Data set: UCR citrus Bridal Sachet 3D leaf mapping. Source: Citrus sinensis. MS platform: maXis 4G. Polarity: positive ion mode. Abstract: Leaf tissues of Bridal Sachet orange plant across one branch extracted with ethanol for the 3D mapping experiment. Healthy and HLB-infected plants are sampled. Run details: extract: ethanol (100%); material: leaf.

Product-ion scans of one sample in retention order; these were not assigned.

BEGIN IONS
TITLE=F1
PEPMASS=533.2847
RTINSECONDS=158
121.103 2
127.041 2
135.041 3
147.044 5
150.095 3
163.048 3
178.078 3
179.007 3
201.063 3
202.080 3
207.066 17
227.099 3
244.102 4
271.057 3
369.095 3
481.877 3
513.156 2
533.285 100
END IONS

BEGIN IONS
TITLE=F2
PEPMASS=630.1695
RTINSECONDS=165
85.028 9
129.053 9
147.065 4
153.015 16
171.031 4
177.052 12
303.085 100
304.088 18
331.102 9
369.096 3
377.050 7
395.064 8
431.131 9
449.145 14
465.140 15
476.115 19
611.195 10
630.168 21
END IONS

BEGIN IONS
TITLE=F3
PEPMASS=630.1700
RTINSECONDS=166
85.026 5
129.054 6
147.066 6
153.017 11
177.054 14
195.032 5
303.085 100
304.088 15
331.095 5
377.049 7
395.062 8
431.128 8
449.145 21
465.141 15
476.112 22
503.073 5
611.202 8
630.168 19
END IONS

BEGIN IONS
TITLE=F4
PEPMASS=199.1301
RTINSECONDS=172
95.047 11
97.995 13
123.112 10
125.062 11
127.040 15
128.962 10
133.082 10
151.112 10
158.943 13
159.970 9
164.075 13
169.122 12
173.046 9
175.161 10
176.009 12
186.065 10
197.137 10
199.131 100
END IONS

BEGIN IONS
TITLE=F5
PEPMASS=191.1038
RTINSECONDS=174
109.101 7
114.007 10
117.088 4
130.038 10
149.013 9
150.011 8
154.942 15
165.035 9
189.092 9
191.102 100
END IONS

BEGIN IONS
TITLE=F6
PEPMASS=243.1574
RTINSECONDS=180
142.956 9
146.966 9
155.973 7
177.052 16
179.045 14
189.085 6
191.003 9
209.144 10
219.951 9
225.187 7
237.034 6
243.155 100
END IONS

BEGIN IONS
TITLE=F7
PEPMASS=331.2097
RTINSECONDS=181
122.105 5
145.046 7
149.068 5
165.060 7
207.069 8
208.060 7
244.950 7
271.153 4
302.032 4
329.156 6
329.193 31
331.214 100
END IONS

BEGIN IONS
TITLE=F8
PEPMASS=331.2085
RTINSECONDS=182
120.079 7
165.996 4
175.039 8
221.000 4
327.727 3
329.202 52
329.691 3
331.208 100
END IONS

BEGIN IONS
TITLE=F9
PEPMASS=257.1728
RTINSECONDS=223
91.053 6
101.060 6
109.070 6
134.993 4
149.013 9
167.020 6
180.101 4
181.039 6
195.132 4
200.951 7
202.160 6
208.087 5
210.980 4
219.174 4
226.177 3
236.003 4
241.149 4
257.172 100
END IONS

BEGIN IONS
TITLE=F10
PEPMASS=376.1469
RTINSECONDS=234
130.067 10
131.071 8
156.034 6
170.055 8
173.020 5
191.017 6
214.086 7
246.090 6
248.079 10
280.099 5
284.088 4
294.041 5
296.096 6
307.095 5
312.101 5
355.204 6
362.152 5
376.145 100
END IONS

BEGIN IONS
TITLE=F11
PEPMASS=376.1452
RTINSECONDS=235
130.038 6
130.063 20
170.060 5
173.010 5
194.059 7
220.058 5
225.031 5
235.098 5
239.037 4
243.062 7
244.958 6
294.126 5
307.038 5
312.120 4
333.110 4
362.152 5
366.126 5
376.148 100
END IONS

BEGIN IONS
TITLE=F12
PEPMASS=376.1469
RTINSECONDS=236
130.067 25
131.069 10
163.041 8
193.029 7
196.963 10
242.046 10
253.088 11
257.109 9
260.071 8
298.112 10
324.113 6
327.072 7
334.086 7
352.152 6
363.147 8
374.068 8
376.145 100
END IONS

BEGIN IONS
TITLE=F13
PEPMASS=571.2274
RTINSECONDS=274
117.068 3
127.038 7
128.059 3
131.000 3
147.060 3
157.061 3
157.101 4
159.118 32
177.124 6
201.124 7
305.166 3
323.174 24
324.184 4
358.050 3
366.386 3
422.029 3
569.294 5
571.225 100
END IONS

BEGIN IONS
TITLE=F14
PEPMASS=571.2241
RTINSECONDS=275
81.028 7
81.037 10
105.019 7
115.055 7
117.068 16
127.037 14
130.024 9
147.041 7
147.067 9
159.027 10
159.116 67
285.027 8
323.172 26
324.177 27
435.036 9
454.910 8
569.290 29
571.228 100
END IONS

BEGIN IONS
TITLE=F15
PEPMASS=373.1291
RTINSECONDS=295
138.033 7
145.023 8
153.004 7
165.018 8
165.078 7
183.046 7
196.040 14
211.061 12
292.119 15
295.056 7
312.093 7
313.069 8
328.088 9
329.106 11
330.100 11
343.089 21
357.103 24
373.132 100
END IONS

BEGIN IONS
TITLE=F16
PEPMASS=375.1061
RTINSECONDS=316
147.041 8
169.013 10
227.028 7
283.007 8
299.049 6
302.064 7
312.026 8
327.054 9
328.053 6
331.080 7
343.041 8
345.028 9
345.064 43
360.081 20
373.129 6
373.255 59
373.307 9
375.101 100
END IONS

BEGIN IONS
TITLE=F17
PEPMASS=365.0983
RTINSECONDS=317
110.976 14
117.090 5
208.121 7
242.947 9
312.914 7
324.978 7
333.078 7
335.050 14
337.038 6
343.113 12
345.111 6
351.073 6
351.270 8
351.850 6
365.103 100
END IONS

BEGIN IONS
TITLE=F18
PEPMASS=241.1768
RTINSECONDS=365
81.031 100
99.041 17
135.080 17
139.075 40
142.060 23
153.085 30
168.113 22
170.975 14
183.136 24
185.027 11
197.997 12
203.027 13
206.212 12
215.038 12
220.051 12
224.010 14
236.091 29
241.177 21
END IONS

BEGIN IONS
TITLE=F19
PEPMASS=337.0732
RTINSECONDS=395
133.003 1
158.964 2
212.970 2
225.065 3
241.946 3
262.924 2
278.980 1
280.999 2
291.232 1
295.974 2
296.144 3
303.020 1
306.836 2
309.013 2
315.022 1
335.219 1
335.261 1
337.073 100
END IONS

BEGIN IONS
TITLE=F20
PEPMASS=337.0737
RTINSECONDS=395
121.029 2
127.073 6
172.085 3
197.220 4
208.971 3
225.072 5
226.063 4
227.039 4
228.038 3
229.105 4
275.998 3
280.999 4
290.056 6
316.971 5
319.228 4
319.288 3
335.381 3
337.074 100
END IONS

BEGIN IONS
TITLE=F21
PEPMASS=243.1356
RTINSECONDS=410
93.066 10
124.956 7
135.108 9
139.005 6
150.986 10
152.029 7
158.973 9
173.020 7
211.073 7
215.995 5
220.020 11
221.149 8
221.997 7
225.141 10
226.935 8
241.073 8
241.137 7
243.136 100
END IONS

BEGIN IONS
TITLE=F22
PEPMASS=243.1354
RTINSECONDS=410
97.081 10
106.948 12
149.011 7
151.018 8
167.028 9
177.053 8
191.022 25
198.105 10
200.970 8
201.011 7
213.106 11
219.095 12
220.935 8
226.911 14
230.143 8
243.135 100
END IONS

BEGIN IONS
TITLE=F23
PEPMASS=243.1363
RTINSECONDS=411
97.101 8
109.068 5
115.037 6
131.004 7
156.075 8
163.051 10
168.967 9
174.954 7
194.999 7
209.035 8
212.143 7
213.113 7
214.961 8
215.026 6
223.060 10
227.107 10
234.987 6
243.136 100
END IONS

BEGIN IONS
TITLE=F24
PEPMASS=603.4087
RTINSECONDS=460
89.056 53
103.050 10
121.064 15
133.088 23
159.084 12
164.117 10
175.091 11
177.114 16
253.145 17
259.214 16
277.210 30
321.238 12
359.211 12
360.207 12
491.280 15
559.372 19
600.464 12
603.415 100
END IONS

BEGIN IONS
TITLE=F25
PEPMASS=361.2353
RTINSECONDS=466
118.979 7
165.938 11
184.075 9
204.932 5
233.966 12
240.121 18
248.107 9
250.900 7
281.955 8
359.221 6
361.237 100
END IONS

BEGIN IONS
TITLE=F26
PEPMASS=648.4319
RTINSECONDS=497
89.058 18
121.064 8
133.088 10
135.082 7
149.009 7
149.095 6
151.100 7
191.108 8
205.110 9
233.189 30
234.192 8
235.194 6
277.230 9
315.164 8
321.262 9
574.787 7
587.525 9
648.437 100
END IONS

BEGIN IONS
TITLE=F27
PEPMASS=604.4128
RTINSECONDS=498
89.057 10
121.062 12
132.073 7
133.087 22
140.066 6
147.080 11
161.088 6
165.095 10
175.110 6
233.194 29
275.240 10
276.816 6
277.217 43
278.219 9
365.704 6
392.955 6
491.281 10
604.405 100
END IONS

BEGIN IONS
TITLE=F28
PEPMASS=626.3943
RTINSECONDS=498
91.064 3
171.065 5
215.087 3
218.080 6
259.109 3
283.907 3
287.144 4
303.146 3
331.185 3
359.243 3
391.195 6
455.217 3
513.260 3
553.294 7
623.021 3
623.365 3
623.455 3
626.394 100
END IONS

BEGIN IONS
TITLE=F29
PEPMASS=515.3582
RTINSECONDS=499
95.086 13
121.064 25
133.085 32
135.119 15
138.989 14
147.084 15
165.096 21
177.114 21
191.102 19
199.126 14
235.142 16
265.180 18
271.163 15
277.220 34
321.244 44
403.223 26
461.275 15
515.363 100
END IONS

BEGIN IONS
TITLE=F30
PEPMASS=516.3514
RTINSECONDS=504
89.058 17
121.061 7
131.065 7
133.084 16
149.092 8
161.079 8
177.118 13
185.999 9
233.195 16
234.193 8
236.974 7
251.024 10
277.214 22
292.897 9
403.237 9
472.339 7
505.291 9
516.357 100
END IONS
